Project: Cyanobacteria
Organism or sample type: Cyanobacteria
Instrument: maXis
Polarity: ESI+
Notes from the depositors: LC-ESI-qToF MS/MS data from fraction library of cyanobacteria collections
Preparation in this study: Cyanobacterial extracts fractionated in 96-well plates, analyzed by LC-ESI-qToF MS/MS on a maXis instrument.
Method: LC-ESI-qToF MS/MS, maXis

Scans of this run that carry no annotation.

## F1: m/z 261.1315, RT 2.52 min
Vs (> 50 %): [185.1138]
S (20–50 %): [261.1302]
M (5–20 %): [102.9142; 107.9698; 118.9498; 133.0794; 143.0634; 162.9749; 163.9768; 180.9514; 185.0147; 186.1172; 200.9640; 217.0544; 219.0968; 221.9508; 223.0908; 227.9323]

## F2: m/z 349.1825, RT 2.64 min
Vs (> 50 %): [185.1145]
S (20–50 %): [349.1833]
M (5–20 %): [165.9424; 186.1198; 193.9449; 304.0481]
W (≤ 5 %): [101.0111; 128.0697; 140.9219; 177.0515; 187.1212; 193.1087; 207.0326; 240.1371; 257.0988; 283.1441; 291.1704; 346.2351]

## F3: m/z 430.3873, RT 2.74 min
Vs (> 50 %): [311.2935; 430.3873]
S (20–50 %): [312.2972; 428.3718]
M (5–20 %): [110.0580; 136.9712; 157.0132; 167.0542; 183.0705; 184.0682; 185.1155; 197.0379; 210.1625; 226.8426; 245.0530; 253.1029; 265.1446; 409.7226]

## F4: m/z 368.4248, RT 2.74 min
Vs (> 50 %): [368.4234]
S (20–50 %): [324.3268]
M (5–20 %): [154.0744; 161.1322; 167.1133; 185.1140; 207.0970; 219.0926; 238.1425; 251.1276; 274.1115; 290.0834; 290.1521; 305.1730; 320.1883; 325.3383; 349.2029; 350.2065]

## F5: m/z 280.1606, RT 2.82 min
Vs (> 50 %): [182.1064]
M (5–20 %): [97.0444; 101.0612; 110.0456; 126.0395; 138.1035; 151.0756; 154.0825; 183.1004; 183.1193; 199.0950; 201.0775; 205.0945; 219.0910; 220.0544; 247.1765; 255.7384; 280.1597]

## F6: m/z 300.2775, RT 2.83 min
Vs (> 50 %): [182.1072; 300.2799]
S (20–50 %): [257.2450]
M (5–20 %): [140.1427; 141.1463; 157.0757; 183.1084; 185.1283; 196.1266; 201.1388; 210.1021; 214.0873; 218.0968; 255.1558; 261.1816; 263.1491; 263.1751; 293.2830]

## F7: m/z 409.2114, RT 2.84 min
Vs (> 50 %): [247.0847]
S (20–50 %): [185.1137; 201.0811; 219.0899]
M (5–20 %): [157.0528; 173.0544; 175.0666; 211.1563; 227.1067; 237.1211; 248.0837; 263.1104; 265.1049; 329.1317; 329.1642; 334.1113; 341.2303; 363.2110]

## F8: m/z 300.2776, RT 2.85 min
Vs (> 50 %): [300.2775]
M (5–20 %): [140.1444; 147.1072; 151.0314; 182.1075; 192.0894; 201.0786; 209.0821; 212.0769; 217.1000; 219.0998; 233.0899; 236.0955; 239.2348; 240.9920; 257.2514; 258.2615; 263.7322]

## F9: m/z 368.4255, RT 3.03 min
Vs (> 50 %): [368.4260]
M (5–20 %): [107.0474; 110.1166; 147.0808; 160.0781; 178.0699; 183.1165; 187.1131; 191.0951; 197.0503; 221.1125; 266.0401; 329.0612; 329.1752; 334.1878; 336.2648; 339.1286; 340.1444]

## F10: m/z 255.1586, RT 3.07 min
Vs (> 50 %): [255.1577]
M (5–20 %): [98.9792; 155.1095; 165.0847; 176.9456; 177.1734; 178.9438; 179.1050; 197.1338; 198.0069; 198.1369; 207.1156; 211.1521; 214.0660; 227.2028; 230.1068; 241.0928; 253.1729]

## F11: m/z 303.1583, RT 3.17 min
Vs (> 50 %): [227.1241]
M (5–20 %): [159.1179; 161.0593; 169.0126; 177.1259; 189.0238; 196.9723; 218.0604; 223.1076; 252.1040; 257.1278; 260.1139; 264.0866; 287.1571; 301.0992; 301.1534; 301.1910; 303.1594]

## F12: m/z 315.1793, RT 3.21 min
Vs (> 50 %): [255.1565; 315.1794]
M (5–20 %): [139.0756; 145.0818; 149.0605; 151.0852; 169.1029; 199.1398; 203.1165; 225.0896; 232.9441; 249.1482; 251.8129; 256.0530; 256.1367; 256.1625; 313.1487; 313.2039]

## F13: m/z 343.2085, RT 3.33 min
Vs (> 50 %): [343.2087]
M (5–20 %): [116.9699; 134.9780; 141.0898; 147.0833; 149.0959; 159.1127; 176.0072; 177.0914; 185.1177; 234.0148; 240.2312; 263.1397; 264.1673; 297.2228; 341.1437; 341.1743; 341.2466]

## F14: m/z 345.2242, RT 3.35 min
Vs (> 50 %): [345.2248]
S (20–50 %): [343.2101]
W (≤ 5 %): [343.1508]

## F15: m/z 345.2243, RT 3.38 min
Vs (> 50 %): [345.2245]
S (20–50 %): [343.2090]

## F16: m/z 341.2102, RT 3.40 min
Vs (> 50 %): [135.0452; 137.0970; 141.0875; 163.1306; 165.1310; 166.9723; 167.0341; 174.0983; 192.0816; 205.1461; 206.1604; 219.0255; 258.9182; 287.0088; 300.1880; 309.2762; 339.2112; 339.2792]

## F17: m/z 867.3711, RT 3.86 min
Vs (> 50 %): [453.1678]
S (20–50 %): [454.1743]
M (5–20 %): [237.1611; 344.8738; 373.1693; 437.1944; 456.1732; 533.2195; 555.2018; 567.1767; 594.7427; 633.3376; 713.3908; 720.4728; 764.8984; 792.0338; 797.4367; 849.4802]

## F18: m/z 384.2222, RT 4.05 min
Vs (> 50 %): [136.9759; 156.1068; 171.0573; 184.9956; 185.1118; 191.1115; 239.1664; 337.2067; 337.2652; 340.9925; 341.0219; 356.6549; 359.2153]

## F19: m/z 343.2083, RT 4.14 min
Vs (> 50 %): [343.2092]
M (5–20 %): [163.0759; 201.1304; 201.1559; 207.1013; 245.0844; 266.0011; 272.1088; 292.2139; 298.1738; 302.1597; 305.7647; 312.1699; 313.6661; 321.1687; 329.6881; 341.1646; 341.2287]

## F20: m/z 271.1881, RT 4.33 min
Vs (> 50 %): [271.1869]
M (5–20 %): [125.0983; 139.1086; 143.0847; 153.0585; 155.1121; 172.1158; 177.0065; 192.0537; 195.1413; 206.9266; 216.1950; 221.1864; 222.0901; 253.2109; 256.9265; 267.0668; 269.1793]

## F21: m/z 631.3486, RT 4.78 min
Vs (> 50 %): [631.3471]
M (5–20 %): [435.1606; 542.3029]
W (≤ 5 %): [166.0883; 179.1095; 264.1278; 267.1321; 346.1185; 362.9286; 365.2287; 367.8665; 375.1740; 408.2935; 452.3333; 481.0627; 509.2430; 543.2883; 546.0752]

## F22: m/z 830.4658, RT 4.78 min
Vs (> 50 %): [830.4634]
M (5–20 %): [156.8834; 207.1324; 226.9504; 284.9078; 301.1498; 632.7652; 646.3427; 680.3456; 686.4119; 692.3636; 708.3563; 713.3878; 731.4045; 732.4091; 735.3333; 767.4967; 828.4583]

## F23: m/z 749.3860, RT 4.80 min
Vs (> 50 %): [749.3868]
M (5–20 %): [143.9977; 279.1658; 393.1828; 440.2529; 443.2200; 451.1742; 459.2465; 499.1614; 510.2764; 571.6868; 585.3337; 660.0568; 669.9825; 688.8071; 735.3008; 746.6176; 747.4771]

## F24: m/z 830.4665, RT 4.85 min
Vs (> 50 %): [830.4668]
M (5–20 %): [646.3397]
W (≤ 5 %): [133.9831; 353.1476; 452.2189; 470.2262; 647.3431; 648.3500; 708.3560; 713.3845; 714.3931; 717.3801; 731.3932; 732.4033; 733.3957; 734.4066; 758.8987; 828.8688]

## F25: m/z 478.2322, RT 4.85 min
Vs (> 50 %): [478.2316]
M (5–20 %): [185.1120; 185.2068; 228.7923; 275.0581; 277.0719; 303.1740; 304.8257; 342.2396; 352.1404; 370.2182; 389.1763; 407.8719; 415.1266; 420.7453; 435.7400; 438.9781; 476.2954]

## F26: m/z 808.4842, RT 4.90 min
Vs (> 50 %): [808.4855]
S (20–50 %): [262.1414; 331.2000; 444.2510]
M (5–20 %): [218.1174; 220.1748; 228.1049; 263.1491; 266.1762; 325.1827; 331.1678; 332.1720; 332.1997; 359.1928; 379.2519; 445.2542; 543.3160; 544.3210]

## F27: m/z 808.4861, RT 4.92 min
Vs (> 50 %): [808.4825]
S (20–50 %): [331.1647; 331.2016; 444.2479]
M (5–20 %): [181.0752; 218.1229; 228.1010; 246.1151; 262.1449; 264.1458; 290.1520; 332.1661; 359.1971; 445.2463; 543.3177; 544.3309; 597.0150; 671.2557]

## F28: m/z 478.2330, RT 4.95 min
Vs (> 50 %): [478.2342]
W (≤ 5 %): [125.0047; 241.1216; 250.0505; 257.1112; 279.1028; 281.1080; 308.1668; 337.1810; 342.0148; 377.8117; 400.8682; 424.2180; 432.8283; 439.1613; 458.2617; 475.3329; 476.1866]

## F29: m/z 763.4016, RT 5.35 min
Vs (> 50 %): [763.4020]
M (5–20 %): [135.0123; 164.1217; 167.0849; 226.9581; 251.8126; 282.1030; 343.1454; 346.1455; 431.2271; 440.2551; 532.1617; 539.2092; 559.2217; 620.2767; 725.0187; 760.5763; 760.9106]

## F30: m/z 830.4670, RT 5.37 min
Vs (> 50 %): [830.4687]
M (5–20 %): [452.2139; 646.3410; 717.3918]
W (≤ 5 %): [311.2135; 325.1284; 401.2903; 583.2987; 623.9698; 685.3883; 690.0245; 694.7639; 708.3628; 714.3865; 731.4128; 732.3987; 736.4236; 763.7684]
